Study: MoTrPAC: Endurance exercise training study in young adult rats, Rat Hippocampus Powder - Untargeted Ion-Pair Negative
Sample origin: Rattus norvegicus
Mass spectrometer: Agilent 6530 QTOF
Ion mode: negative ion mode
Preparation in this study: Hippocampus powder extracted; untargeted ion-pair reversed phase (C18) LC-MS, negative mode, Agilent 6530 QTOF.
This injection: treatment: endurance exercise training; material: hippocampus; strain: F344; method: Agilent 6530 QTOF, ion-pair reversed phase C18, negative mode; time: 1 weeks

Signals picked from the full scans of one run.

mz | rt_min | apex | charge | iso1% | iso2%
546.290 | 15.61 | 1.9e3 | - | - | -
407.259 | 15.61 | 1.8e3 | - | - | -
541.326 | 15.61 | 1.7e3 | - | - | -
939.522 | 15.61 | 1.6e3 | - | - | -
609.349 | 15.61 | 1.3e3 | - | - | -
788.521 | 15.63 | 5.3e3 | 1 | 59 | 17
511.304 | 15.63 | 3.8e3 | 1 | 38 | -
873.502 | 15.63 | 2.2e3 | 1 | 65 | -
130.945 | 15.63 | 1.8e3 | - | - | -
812.581 | 15.63 | 1.4e3 | - | - | -
542.324 | 15.63 | 1.2e3 | - | - | -
682.390 | 15.63 | 1.2e3 | - | - | -
925.605 | 15.65 | 4.7e3 | 1 | 50 | 24
327.196 | 15.65 | 4.5e3 | - | - | -
947.582 | 15.65 | 3.9e3 | 1 | 40 | -
1117.541 | 15.65 | 3.1e3 | 1 | 44 | -
629.281 | 15.65 | 2.9e3 | - | - | -
520.312 | 15.65 | 1.9e3 | - | - | -
650.366 | 15.65 | 1.4e3 | - | - | -
958.483 | 15.65 | 1.1e3 | - | - | -
494.299 | 15.66 | 3.6e3 | - | - | -
1032.563 | 15.66 | 3.2e3 | 1 | 55 | 33
626.307 | 15.66 | 2.6e3 | - | - | -
711.284 | 15.66 | 1.5e3 | 1 | 39 | -
443.240 | 15.66 | 1.3e3 | - | - | -
983.646 | 15.66 | 1.2e3 | - | - | -
660.353 | 15.66 | 1.2e3 | - | - | -
656.317 | 15.66 | 1.1e3 | - | - | -
528.217 | 15.66 | 1.1e3 | - | - | -
676.383 | 15.66 | 1.1e3 | - | - | -
568.359 | 15.68 | 3.4e3 | 1 | 30 | -
446.213 | 15.68 | 2.1e3 | - | - | -
241.217 | 15.68 | 1.8e3 | - | - | -
581.453 | 15.68 | 1.8e3 | - | - | -
714.259 | 15.68 | 1.5e3 | - | - | -
884.498 | 15.68 | 1.2e3 | - | - | -
1142.119 | 15.70 | 4.8e3 | 1 | 40 | 15
571.337 | 15.70 | 4.5e3 | - | - | -
572.332 | 15.70 | 2.2e3 | - | - | -
998.167 | 15.70 | 1.9e3 | - | - | -
402.297 | 15.70 | 1.7e3 | - | - | -
924.527 | 15.70 | 1.3e3 | - | - | -
484.278 | 15.70 | 1.2e3 | - | - | -
634.337 | 15.71 | 3.6e3 | - | - | -
564.367 | 15.71 | 3.3e3 | 1 | 35 | -
438.299 | 15.71 | 2.1e3 | - | - | -
396.147 | 15.71 | 1.4e3 | - | - | -
732.619 | 15.71 | 1.4e3 | - | - | -
947.519 | 15.71 | 1.3e3 | 1 | 91 | -
719.313 | 15.71 | 1.2e3 | - | - | -
868.563 | 15.71 | 1.2e3 | - | - | -
409.271 | 15.73 | 1.4e3 | - | - | -
918.529 | 15.73 | 1.2e3 | - | - | -
480.310 | 15.75 | 4.4e3 | 1 | 34 | -
316.921 | 15.75 | 2.4e3 | - | - | -
923.525 | 15.75 | 1.7e3 | - | - | -
565.287 | 15.76 | 1.7e3 | - | - | -
627.431 | 15.76 | 1.4e3 | 1 | 63 | -
664.385 | 15.76 | 1.3e3 | - | - | -
798.273 | 15.76 | 1.2e3 | - | - | -
543.341 | 15.78 | 5.1e3 | 1 | 43 | -
805.439 | 15.78 | 3.9e3 | 1 | 51 | 29
952.403 | 15.78 | 3.8e3 | 1 | 60 | 17
540.366 | 15.78 | 3.5e3 | 1 | 31 | -
769.425 | 15.78 | 1.6e3 | - | - | -
491.324 | 15.78 | 1.2e3 | - | - | -
920.544 | 15.78 | 1.2e3 | - | - | -
556.981 | 15.78 | 1.1e3 | - | - | -
670.330 | 15.80 | 4.2e3 | 1 | 45 | -
840.284 | 15.80 | 3.9e3 | - | - | -
415.308 | 15.80 | 3.2e3 | 1 | 43 | -
755.308 | 15.80 | 2.8e3 | - | - | -
544.287 | 15.80 | 2.1e3 | - | - | -
464.312 | 15.81 | 3.9e3 | - | - | -
1010.241 | 15.81 | 2.3e3 | 1 | 35 | -
1180.193 | 15.81 | 1.9e3 | - | - | -
930.509 | 15.81 | 1.2e3 | - | - | -
401.899 | 15.83 | 2.8e3 | - | - | -
465.320 | 15.83 | 2.1e3 | - | - | -
1039.232 | 15.83 | 1.1e3 | - | - | -
1054.352 | 15.85 | 1.4e3 | 1 | 65 | -
389.306 | 15.86 | 5.0e3 | 1 | 30 | -
486.876 | 15.86 | 4.1e3 | - | - | -
329.249 | 15.86 | 4.0e3 | 1 | 29 | -
596.357 | 15.86 | 3.7e3 | - | - | -
611.370 | 15.86 | 3.4e3 | - | - | -
1032.367 | 15.86 | 1.9e3 | 1 | 61 | -
868.065 | 15.86 | 1.7e3 | - | - | -
411.253 | 15.86 | 1.5e3 | - | - | -
564.333 | 15.86 | 1.4e3 | - | - | -
702.402 | 15.86 | 1.4e3 | - | - | -
1083.723 | 15.86 | 1.1e3 | - | - | -
569.358 | 15.88 | 4.1e3 | 1 | 45 | -
506.327 | 15.88 | 2.4e3 | 1 | 40 | -
231.943 | 15.88 | 2.3e3 | - | - | -
566.382 | 15.88 | 1.9e3 | - | - | -
661.383 | 15.88 | 1.3e3 | - | - | -
698.422 | 15.90 | 1.2e3 | - | - | -
305.248 | 15.91 | 4.6e3 | 1 | 31 | -
712.439 | 15.91 | 2.1e3 | 1 | 52 | -
610.373 | 15.91 | 2.1e3 | - | - | -
898.506 | 15.91 | 1.8e3 | 1 | 66 | 41
877.502 | 15.91 | 1.8e3 | - | - | -
597.359 | 15.91 | 1.4e3 | 1 | 58 | -
800.394 | 15.91 | 1.2e3 | 1 | 57 | -
566.102 | 15.91 | 1.2e3 | - | - | -
701.399 | 15.93 | 3.6e3 | - | - | -
744.287 | 15.93 | 1.4e3 | - | - | -
390.001 | 15.93 | 1.3e3 | - | - | -
914.242 | 15.93 | 1.2e3 | - | - | -
571.357 | 15.93 | 1.1e3 | - | - | -
1075.152 | 15.95 | 3.6e3 | 1 | 41 | 23
715.416 | 15.95 | 3.5e3 | 1 | 65 | 20
1160.130 | 15.95 | 2.8e3 | 1 | 36 | -
574.332 | 15.95 | 2.8e3 | 1 | 42 | -
283.264 | 15.95 | 2.7e3 | - | - | -
1012.180 | 15.95 | 1.4e3 | - | - | -
829.266 | 15.95 | 1.2e3 | - | - | -
905.527 | 15.95 | 1.1e3 | - | - | -
990.176 | 15.96 | 4.1e3 | 1 | 35 | -
647.290 | 15.96 | 1.7e3 | 1 | 40 | -
543.302 | 15.96 | 1.4e3 | - | - | -
999.218 | 15.96 | 1.2e3 | - | - | -
562.356 | 15.98 | 2.7e3 | - | - | -
644.319 | 15.98 | 1.7e3 | - | - | -
437.268 | 15.98 | 1.7e3 | - | - | -
1003.673 | 16.00 | 5.1e3 | 1 | 67 | -
1096.219 | 16.00 | 3.3e3 | - | - | -
1088.652 | 16.00 | 2.6e3 | 1 | 56 | -
1173.628 | 16.00 | 2.1e3 | - | - | -
486.381 | 16.00 | 1.5e3 | - | - | -
500.265 | 16.00 | 1.5e3 | - | - | -
837.311 | 16.01 | 1.9e3 | - | - | -
1012.244 | 16.01 | 1.6e3 | - | - | -
789.444 | 16.01 | 1.4e3 | - | - | -
509.343 | 16.01 | 1.3e3 | - | - | -
749.357 | 16.03 | 2.1e3 | 1 | 46 | -
508.341 | 16.03 | 2.0e3 | - | - | -
746.384 | 16.03 | 1.6e3 | - | - | -
1105.739 | 16.03 | 1.6e3 | 1 | 62 | -
568.362 | 16.03 | 1.4e3 | - | - | -
834.334 | 16.03 | 1.2e3 | - | - | -
752.333 | 16.05 | 2.8e3 | 1 | 48 | -
586.220 | 16.05 | 1.6e3 | 1 | 41 | -
948.548 | 16.05 | 1.4e3 | - | - | -
924.867 | 16.05 | 1.3e3 | 1 | 49 | -
810.488 | 16.05 | 1.3e3 | - | - | -
439.139 | 16.05 | 1.2e3 | - | - | -
630.380 | 16.05 | 1.1e3 | - | - | -
860.598 | 16.06 | 4.4e3 | 1 | 49 | 20
863.575 | 16.06 | 3.6e3 | 1 | 49 | 25
507.191 | 16.06 | 2.6e3 | 1 | 29 | -
586.529 | 16.06 | 2.0e3 | - | - | -
923.865 | 16.06 | 1.4e3 | - | - | -
589.196 | 16.06 | 1.4e3 | - | - | -
510.165 | 16.06 | 1.3e3 | - | - | -
697.460 | 16.06 | 1.2e3 | - | - | -
583.246 | 16.06 | 1.2e3 | - | - | -
618.432 | 16.08 | 3.7e3 | 1 | 32 | -
425.188 | 16.08 | 3.2e3 | 1 | 31 | -
501.242 | 16.08 | 2.8e3 | - | - | -
811.677 | 16.08 | 2.4e3 | 1 | 52 | -
437.143 | 16.08 | 1.9e3 | - | - | -
945.576 | 16.08 | 1.6e3 | - | - | -
506.325 | 16.10 | 1.8e3 | - | - | -
1097.216 | 16.10 | 1.5e3 | - | - | -
578.366 | 16.10 | 1.1e3 | - | - | -
504.216 | 16.11 | 3.3e3 | - | - | -
696.345 | 16.11 | 1.7e3 | - | - | -
781.323 | 16.13 | 1.4e3 | - | - | -
790.588 | 16.15 | 1.2e3 | - | - | -
537.489 | 16.16 | 5.1e3 | 1 | 48 | -
951.275 | 16.16 | 1.6e3 | - | - | -
644.448 | 16.16 | 1.6e3 | - | - | -
641.473 | 16.16 | 1.6e3 | - | - | -
866.303 | 16.16 | 1.4e3 | 1 | 51 | -
413.268 | 16.18 | 2.9e3 | 1 | 39 | -
533.208 | 16.18 | 2.2e3 | 1 | 28 | -
886.612 | 16.18 | 1.3e3 | - | - | -
481.124 | 16.18 | 1.1e3 | - | - | -
635.503 | 16.20 | 5.1e3 | 1 | 45 | 19
451.204 | 16.20 | 5.0e3 | 1 | 19 | -
416.242 | 16.20 | 4.8e3 | 1 | 24 | -
667.489 | 16.20 | 4.3e3 | 1 | 50 | -
670.464 | 16.20 | 4.2e3 | 1 | 40 | -
530.233 | 16.20 | 3.3e3 | 1 | 29 | -
904.554 | 16.20 | 2.0e3 | 1 | 59 | -
908.533 | 16.20 | 1.9e3 | - | - | -
536.181 | 16.20 | 1.9e3 | - | - | -
669.458 | 16.20 | 1.6e3 | - | - | -
889.577 | 16.20 | 1.3e3 | - | - | -
498.247 | 16.20 | 1.2e3 | - | - | -
950.883 | 16.20 | 1.2e3 | - | - | -
527.258 | 16.21 | 2.3e3 | 1 | 45 | -
611.543 | 16.21 | 2.2e3 | 1 | 46 | -
1122.995 | 16.21 | 2.0e3 | - | - | -
1038.018 | 16.21 | 1.9e3 | - | - | -
953.042 | 16.21 | 1.7e3 | - | - | -
908.538 | 16.21 | 1.5e3 | - | - | -
732.454 | 16.21 | 1.5e3 | - | - | -
889.727 | 16.21 | 1.4e3 | 1 | 81 | -
615.209 | 16.21 | 1.4e3 | - | - | -
709.404 | 16.21 | 1.2e3 | - | - | -
612.236 | 16.21 | 1.2e3 | - | - | -
463.160 | 16.23 | 1.9e3 | - | - | -
949.878 | 16.23 | 1.3e3 | - | - | -
804.226 | 16.28 | 3.6e3 | 1 | 23 | -
974.179 | 16.28 | 3.0e3 | 1 | 43 | -
1059.158 | 16.28 | 2.0e3 | 1 | 50 | -
568.316 | 16.28 | 1.1e3 | - | - | -
634.270 | 16.30 | 4.1e3 | 1 | 32 | -
719.247 | 16.30 | 3.9e3 | 1 | 39 | -
889.202 | 16.30 | 3.2e3 | 1 | 32 | -
546.317 | 16.30 | 1.7e3 | - | - | -
1144.133 | 16.30 | 1.6e3 | 1 | 44 | -
418.301 | 16.30 | 1.4e3 | - | - | -
935.525 | 16.33 | 1.6e3 | - | - | -
435.289 | 16.33 | 1.4e3 | - | - | -
569.358 | 16.35 | 1.6e3 | - | - | -
792.585 | 16.35 | 1.4e3 | - | - | -
629.449 | 16.35 | 1.2e3 | - | - | -
882.514 | 16.35 | 1.1e3 | - | - | -
444.317 | 16.38 | 3.0e3 | 1 | 24 | -
1049.013 | 16.38 | 1.8e3 | 2 | 102 | -
492.320 | 16.38 | 1.7e3 | - | - | -
445.367 | 16.40 | 1.2e3 | - | - | -
506.244 | 16.41 | 1.2e3 | - | - | -
852.526 | 16.41 | 1.1e3 | - | - | -
307.264 | 16.43 | 1.6e3 | - | - | -
467.287 | 16.43 | 1.5e3 | - | - | -
826.489 | 16.45 | 1.7e3 | - | - | -
443.248 | 16.45 | 1.3e3 | - | - | -
889.523 | 16.46 | 2.1e3 | 1 | 62 | -
810.493 | 16.46 | 1.3e3 | - | - | -
929.112 | 16.46 | 1.2e3 | - | - | -
913.581 | 16.48 | 1.7e3 | 1 | 63 | -
760.588 | 16.48 | 1.1e3 | - | - | -
269.248 | 16.51 | 1.5e3 | - | - | -
1084.525 | 16.51 | 1.5e3 | - | - | -
354.227 | 16.51 | 1.1e3 | - | - | -
1115.499 | 16.53 | 4.0e3 | 2 | 119 | -
861.504 | 16.53 | 2.5e3 | 1 | 50 | -
1136.505 | 16.53 | 1.4e3 | 2 | 94 | -
880.503 | 16.53 | 1.3e3 | - | - | -
566.101 | 16.53 | 1.2e3 | - | - | -
1157.989 | 16.55 | 1.9e3 | 2 | 118 | -
1179.493 | 16.55 | 1.1e3 | - | - | -
1094.014 | 16.56 | 2.3e3 | 2 | 97 | -
820.552 | 16.58 | 1.3e3 | - | - | -
527.310 | 16.60 | 1.6e3 | - | - | -
748.486 | 16.60 | 1.3e3 | 1 | 43 | -
869.564 | 16.61 | 1.3e3 | - | - | -
572.312 | 16.68 | 1.8e3 | - | - | -
459.331 | 16.68 | 1.1e3 | - | - | -
1191.448 | 16.70 | 1.2e3 | - | - | -
337.236 | 16.70 | 1.2e3 | - | - | -
907.532 | 16.71 | 3.1e3 | 1 | 56 | 27
905.554 | 16.71 | 1.3e3 | 1 | 87 | -
826.499 | 16.71 | 1.2e3 | - | - | -
835.517 | 16.73 | 2.1e3 | 1 | 69 | -
833.538 | 16.73 | 1.3e3 | - | - | -
812.508 | 16.73 | 1.1e3 | - | - | -
805.984 | 16.75 | 3.6e3 | - | - | -
899.533 | 16.75 | 1.3e3 | - | - | -
758.576 | 16.75 | 1.2e3 | - | - | -
929.551 | 16.75 | 1.2e3 | - | - | -
1105.470 | 16.76 | 3.8e3 | - | - | -
417.323 | 16.76 | 3.5e3 | 1 | 21 | -
544.281 | 16.76 | 3.2e3 | 1 | 35 | -
891.535 | 16.76 | 1.6e3 | - | - | -
817.528 | 16.76 | 1.2e3 | - | - | -
852.538 | 16.78 | 1.7e3 | - | - | -
458.332 | 16.80 | 2.3e3 | - | - | -
880.512 | 16.80 | 1.4e3 | - | - | -
590.393 | 16.80 | 1.2e3 | - | - | -
796.549 | 16.81 | 1.2e3 | - | - | -
794.583 | 16.81 | 1.2e3 | - | - | -
884.608 | 16.83 | 1.9e3 | - | - | -
820.631 | 16.83 | 1.2e3 | - | - | -
1017.496 | 16.83 | 1.2e3 | - | - | -
1071.194 | 16.83 | 1.2e3 | - | - | -
878.513 | 16.83 | 1.1e3 | - | - | -
793.538 | 16.85 | 2.6e3 | - | - | -
736.524 | 16.85 | 1.7e3 | - | - | -
1106.472 | 16.85 | 1.6e3 | - | - | -
877.563 | 16.85 | 1.2e3 | - | - | -
933.538 | 16.86 | 1.9e3 | - | - | -
734.623 | 16.86 | 1.1e3 | - | - | -
729.595 | 16.88 | 2.1e3 | - | - | -
848.520 | 16.88 | 2.0e3 | - | - | -
748.571 | 16.88 | 1.6e3 | - | - | -
930.566 | 16.88 | 1.2e3 | - | - | -
1083.026 | 16.91 | 3.4e3 | 2 | 76 | -
820.556 | 16.91 | 2.5e3 | - | - | -
932.529 | 16.91 | 2.2e3 | - | - | -
613.384 | 16.91 | 1.9e3 | 1 | 38 | -
793.584 | 16.91 | 1.8e3 | - | - | -
484.277 | 16.91 | 1.6e3 | - | - | -
791.517 | 16.91 | 1.5e3 | - | - | -
610.408 | 16.91 | 1.3e3 | - | - | -
917.547 | 16.91 | 1.2e3 | 1 | 60 | -
669.448 | 16.91 | 1.2e3 | - | - | -
854.519 | 16.93 | 1.3e3 | - | - | -
1061.000 | 16.93 | 1.2e3 | - | - | -
838.569 | 16.93 | 1.2e3 | - | - | -
830.521 | 16.94 | 1.7e3 | 1 | 53 | -
743.647 | 16.94 | 1.4e3 | - | - | -
837.565 | 16.94 | 1.2e3 | - | - | -
861.534 | 16.94 | 1.1e3 | - | - | -
1018.012 | 16.96 | 3.3e3 | 2 | 121 | -
903.467 | 16.96 | 2.6e3 | 2 | 68 | -
915.532 | 16.96 | 1.3e3 | - | - | -
414.327 | 16.96 | 1.2e3 | - | - | -
817.574 | 16.98 | 2.3e3 | - | - | -
904.526 | 16.98 | 1.9e3 | 1 | 41 | -
737.530 | 16.98 | 1.7e3 | - | - | -
1167.450 | 16.98 | 1.1e3 | - | - | -
802.614 | 16.99 | 1.6e3 | - | - | -
636.424 | 16.99 | 1.3e3 | - | - | -
428.251 | 17.01 | 3.5e3 | - | - | -
359.295 | 17.01 | 2.8e3 | - | - | -
611.275 | 17.01 | 1.9e3 | - | - | -
1070.809 | 17.01 | 1.7e3 | - | - | -
889.531 | 17.01 | 1.5e3 | - | - | -
842.585 | 17.01 | 1.4e3 | - | - | -
535.223 | 17.03 | 3.8e3 | 1 | 25 | -
652.503 | 17.03 | 3.4e3 | 1 | 53 | -
510.254 | 17.03 | 3.3e3 | 1 | 39 | -
613.560 | 17.03 | 3.3e3 | 1 | 58 | 35
614.252 | 17.03 | 3.2e3 | 1 | 28 | -
756.499 | 17.03 | 2.9e3 | 1 | 54 | -
734.506 | 17.03 | 2.5e3 | 1 | 66 | -
465.175 | 17.03 | 2.4e3 | - | - | -
873.774 | 17.03 | 2.2e3 | 1 | 69 | -
731.531 | 17.03 | 2.1e3 | - | - | -
617.227 | 17.03 | 1.9e3 | 1 | 44 | -
427.276 | 17.03 | 1.5e3 | - | - | -
983.818 | 17.03 | 1.4e3 | 1 | 86 | -
915.594 | 17.03 | 1.3e3 | - | - | -
856.550 | 17.03 | 1.3e3 | - | - | -
649.526 | 17.04 | 4.9e3 | 1 | 60 | 33
425.276 | 17.04 | 4.9e3 | - | - | -
529.273 | 17.04 | 4.5e3 | 1 | 28 | -
895.771 | 17.04 | 4.1e3 | 1 | 64 | 17
753.525 | 17.04 | 2.3e3 | - | - | -
431.226 | 17.04 | 2.3e3 | - | - | -
1011.860 | 17.04 | 2.2e3 | 1 | 76 | 60
538.197 | 17.04 | 1.7e3 | - | - | -
620.199 | 17.04 | 1.6e3 | - | - | -
954.902 | 17.06 | 2.8e3 | - | - | -
1067.835 | 17.06 | 2.3e3 | 1 | 84 | -
507.279 | 17.06 | 2.2e3 | 1 | 52 | -
848.562 | 17.06 | 1.8e3 | - | - | -
794.536 | 17.06 | 1.6e3 | - | - | -
513.229 | 17.06 | 1.4e3 | - | - | -
1029.874 | 17.08 | 4.4e3 | 1 | 80 | -
426.279 | 17.08 | 2.3e3 | - | - | -
948.474 | 17.08 | 2.3e3 | 2 | 79 | -
1069.597 | 17.08 | 2.2e3 | 2 | 67 | -
429.253 | 17.08 | 1.7e3 | - | - | -
1071.809 | 17.08 | 1.3e3 | - | - | -
838.520 | 17.08 | 1.3e3 | - | - | -
623.573 | 17.09 | 1.3e3 | - | - | -
794.574 | 17.09 | 1.1e3 | - | - | -
937.483 | 17.11 | 2.3e3 | 2 | 98 | -
958.966 | 17.11 | 2.3e3 | 2 | 110 | -
367.273 | 17.11 | 2.0e3 | - | - | -
572.310 | 17.13 | 1.6e3 | - | - | -
593.550 | 17.14 | 1.3e3 | - | - | -
852.551 | 17.14 | 1.3e3 | - | - | -
810.496 | 17.14 | 1.2e3 | - | - | -
564.345 | 17.16 | 3.5e3 | 1 | 52 | -
947.969 | 17.16 | 2.5e3 | - | - | -
817.577 | 17.16 | 2.3e3 | - | - | -
394.258 | 17.16 | 2.2e3 | - | - | -
957.475 | 17.16 | 2.0e3 | 2 | 110 | -
859.538 | 17.16 | 1.3e3 | - | - | -
1105.038 | 17.18 | 3.7e3 | 2 | 106 | -
1160.003 | 17.18 | 3.3e3 | - | - | -
391.284 | 17.18 | 1.9e3 | - | - | -
1158.999 | 17.19 | 5.2e3 | 2 | 105 | -
1138.015 | 17.19 | 3.5e3 | 1 | 44 | -
1160.500 | 17.19 | 2.1e3 | - | - | -
845.573 | 17.19 | 1.9e3 | - | - | -
1106.522 | 17.19 | 1.9e3 | - | - | -
778.575 | 17.19 | 1.2e3 | - | - | -
743.628 | 17.19 | 1.1e3 | - | - | -
446.332 | 17.21 | 4.7e3 | - | - | -
957.628 | 17.21 | 2.0e3 | - | - | -
802.611 | 17.21 | 1.9e3 | 1 | 70 | -
871.566 | 17.21 | 1.7e3 | - | - | -
836.526 | 17.21 | 1.4e3 | - | - | -
1180.000 | 17.21 | 1.4e3 | 2 | 132 | -
960.609 | 17.21 | 1.2e3 | - | - | -
977.912 | 17.21 | 1.2e3 | - | - | -
1158.517 | 17.21 | 1.2e3 | - | - | -
1115.019 | 17.23 | 1.5e3 | 2 | 156 | -
854.553 | 17.23 | 1.2e3 | - | - | -
898.609 | 17.23 | 1.2e3 | - | - | -
860.575 | 17.23 | 1.1e3 | - | - | -
